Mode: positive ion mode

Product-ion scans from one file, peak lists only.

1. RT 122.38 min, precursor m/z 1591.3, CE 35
Mass:
695.2,946.5,976.7,1000.5,1106.8,1173.9,1189.6,1263.3,1272.2,1326.2,1341.3,1454.0,1457.7,1477.3
abundance:
13,7,9,20,12,48,23,44,100,17,17,15,23,27

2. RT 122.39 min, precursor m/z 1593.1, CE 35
Mass:
633.6,734.4,1009.6,1097.7,1144.3,1177.9,1204.9,1298.6,1356.7,1411.8,1469.8,1470.4,1519.3,1520.8
abundance:
12,32,25,45,29,16,21,100,30,17,48,17,18,19

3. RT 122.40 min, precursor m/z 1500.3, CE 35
Mass:
597.5,711.5,763.3,975.6,998.8,1003.0,1080.1,1081.0,1235.8,1265.6,1316.4,1336.0,1377.1,1481.9
abundance:
56,50,63,92,55,82,62,69,96,76,72,63,58,100

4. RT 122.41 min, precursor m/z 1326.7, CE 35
Mass:
800.8,818.4,901.9,959.9,1003.5,1007.9,1010.3,1141.7,1145.6,1188.8,1204.0,1209.0,1308.8,1309.7
abundance:
45,47,72,41,51,78,45,49,37,41,82,100,42,93

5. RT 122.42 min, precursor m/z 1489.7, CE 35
Mass:
860.4,960.3,973.5,1106.8,1114.6,1163.9,1198.8,1320.1,1331.6,1354.5,1409.9,1469.9,1472.1,1474.1
abundance:
44,39,30,36,45,35,31,32,50,39,37,51,100,36

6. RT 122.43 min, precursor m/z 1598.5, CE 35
Mass:
880.9,958.6,1000.3,1035.4,1211.0,1283.7,1382.7,1407.3,1468.5,1476.1,1516.0,1520.9,1522.5,1579.5
abundance:
30,70,26,34,63,30,27,67,100,44,58,56,44,34

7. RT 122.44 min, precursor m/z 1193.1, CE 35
Mass:
403.3,802.7,860.2,907.6,939.8,945.0,1051.7,1074.5,1115.3,1117.7,1120.2,1174.7,1177.9,1178.9
abundance:
19,66,40,17,22,36,65,67,100,34,63,27,49,44

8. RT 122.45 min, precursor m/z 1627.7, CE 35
Mass:
983.9,1017.1,1192.2,1225.6,1228.4,1232.7,1288.6,1345.9,1448.7,1476.2,1540.9,1559.6,1561.7,1609.0
abundance:
26,18,26,24,20,49,28,27,39,55,26,36,100,87

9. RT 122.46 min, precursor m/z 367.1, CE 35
Mass:
278.8,279.6,294.0,295.7,297.7,307.0,322.3,323.3,324.1,326.0,348.3,349.2,357.7,366.9
abundance:
13,17,16,23,21,14,17,26,20,13,41,100,31,51

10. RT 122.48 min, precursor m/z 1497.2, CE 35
Mass:
797.6,812.0,869.1,967.1,1018.2,1031.0,1139.7,1203.1,1311.7,1343.9,1417.7,1424.1,1425.0,1425.8
abundance:
33,42,41,46,31,32,100,31,24,100,60,59,47,26

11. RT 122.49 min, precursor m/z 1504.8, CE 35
Mass:
617.6,658.8,885.8,932.5,1095.1,1113.5,1131.8,1184.1,1284.2,1323.6,1341.2,1390.0,1433.2,1486.1
abundance:
22,49,58,52,52,72,33,100,79,52,96,78,46,42

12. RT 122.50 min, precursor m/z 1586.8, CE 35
Mass:
827.7,840.4,1160.8,1202.6,1204.2,1218.8,1256.3,1262.7,1369.8,1389.0,1403.3,1420.9,1517.1,1568.8
abundance:
33,54,70,54,38,50,50,39,48,39,67,41,100,41

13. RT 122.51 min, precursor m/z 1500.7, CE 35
Mass:
1006.6,1008.7,1009.7,1020.4,1059.1,1181.8,1182.5,1271.4,1409.2,1435.8,1481.3,1482.8,1483.5,1486.1
abundance:
42,18,22,15,23,52,15,14,42,28,100,42,15,35

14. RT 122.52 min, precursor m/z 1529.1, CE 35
Mass:
587.4,953.5,1054.5,1078.8,1136.7,1203.1,1297.9,1325.4,1332.1,1411.0,1451.1,1455.1,1460.8,1509.8
abundance:
11,10,18,15,15,13,24,16,16,13,12,23,36,100

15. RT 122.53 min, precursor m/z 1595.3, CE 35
Mass:
933.4,934.5,962.2,1145.5,1200.6,1227.6,1305.1,1306.9,1309.3,1318.4,1452.4,1460.4,1477.2,1575.3
abundance:
52,53,85,55,61,61,69,68,74,70,57,67,92,100

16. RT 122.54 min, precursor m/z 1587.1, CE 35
Mass:
781.1,1031.1,1070.5,1139.9,1260.6,1362.9,1391.7,1411.3,1449.3,1457.1,1467.1,1494.8,1505.8,1568.7
abundance:
16,18,20,27,14,22,17,14,23,14,31,20,17,100

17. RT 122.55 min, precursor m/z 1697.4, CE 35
Mass:
829.9,1203.6,1343.9,1345.7,1366.7,1374.1,1448.1,1515.6,1555.7,1612.1,1628.1,1677.3,1679.6,1697.5
abundance:
50,57,70,66,52,100,74,93,87,51,66,98,83,94

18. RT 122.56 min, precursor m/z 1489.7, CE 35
Mass:
746.1,961.3,981.8,1069.4,1075.7,1140.1,1152.7,1154.1,1243.0,1312.4,1403.6,1405.5,1472.0,1473.3
abundance:
65,55,47,46,68,41,50,47,52,100,59,91,40,82

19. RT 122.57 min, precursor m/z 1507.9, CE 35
Mass:
780.6,883.6,909.7,1080.7,1085.7,1101.1,1227.8,1312.1,1327.5,1381.3,1385.7,1388.1,1488.9,1490.9
abundance:
21,42,18,17,36,30,35,22,44,41,59,44,46,100

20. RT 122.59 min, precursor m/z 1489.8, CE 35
Mass:
605.1,764.6,828.0,880.1,1006.5,1053.5,1073.7,1257.6,1306.5,1360.0,1369.9,1403.1,1405.9,1407.4
abundance:
23,30,32,39,35,30,44,40,29,34,21,100,27,23

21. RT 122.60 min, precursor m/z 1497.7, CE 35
Mass:
892.2,1002.4,1012.8,1154.7,1190.9,1216.6,1289.2,1307.2,1379.4,1381.6,1412.6,1418.7,1478.7,1481.2
abundance:
17,27,23,15,17,21,23,15,21,23,15,42,100,22

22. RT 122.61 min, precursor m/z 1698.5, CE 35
Mass:
1023.4,1172.3,1373.6,1379.6,1418.6,1430.1,1538.6,1612.1,1614.9,1617.6,1678.0,1679.0,1680.0,1680.8
abundance:
14,12,9,11,11,11,10,13,11,12,38,100,14,33

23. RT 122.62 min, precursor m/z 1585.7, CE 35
Mass:
777.7,1214.2,1300.9,1301.5,1334.4,1345.8,1379.2,1397.7,1451.0,1465.9,1501.5,1504.9,1565.7,1566.7
abundance:
44,41,48,54,40,69,72,41,45,63,64,95,100,47

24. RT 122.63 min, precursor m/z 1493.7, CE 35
Mass:
895.9,936.8,1049.5,1219.4,1269.1,1270.9,1277.8,1302.0,1329.1,1408.6,1409.9,1428.5,1475.4,1476.4
abundance:
26,38,38,48,31,56,38,32,53,32,28,39,100,35

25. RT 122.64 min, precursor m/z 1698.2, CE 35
Mass:
959.5,1250.7,1302.6,1330.6,1336.5,1379.2,1472.1,1475.0,1545.8,1604.3,1622.0,1628.5,1678.5,1695.2
abundance:
28,26,25,27,25,39,50,24,33,25,39,31,100,31

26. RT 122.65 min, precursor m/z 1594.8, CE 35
Mass:
1110.4,1143.3,1144.1,1180.4,1201.5,1324.2,1412.4,1420.8,1426.5,1454.2,1510.1,1515.1,1516.3,1575.8
abundance:
54,38,52,58,47,47,46,28,32,74,73,100,33,91

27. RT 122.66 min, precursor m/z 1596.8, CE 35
Mass:
948.0,1166.1,1188.9,1208.3,1226.2,1444.1,1449.8,1514.6,1522.4,1524.4,1576.4,1577.5,1578.9,1579.7
abundance:
17,23,30,21,27,16,38,33,49,40,40,34,100,36

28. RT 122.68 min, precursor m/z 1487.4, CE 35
Mass:
598.7,737.2,777.7,976.0,1020.4,1045.9,1067.1,1204.5,1255.3,1272.2,1296.0,1467.6,1469.6,1473.1
abundance:
29,43,34,100,54,53,74,32,34,39,74,41,37,54

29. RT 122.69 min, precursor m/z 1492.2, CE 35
Mass:
838.6,970.8,974.8,981.2,1076.7,1097.2,1148.7,1162.6,1171.9,1237.3,1299.2,1352.9,1401.9,1473.6
abundance:
100,87,90,62,56,75,83,59,60,84,48,49,66,47

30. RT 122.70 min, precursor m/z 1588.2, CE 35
Mass:
1018.7,1144.1,1181.6,1259.9,1327.5,1376.6,1414.2,1419.0,1429.9,1469.2,1502.1,1510.0,1511.9,1569.9
abundance:
73,36,40,34,64,32,87,40,43,60,36,39,48,100
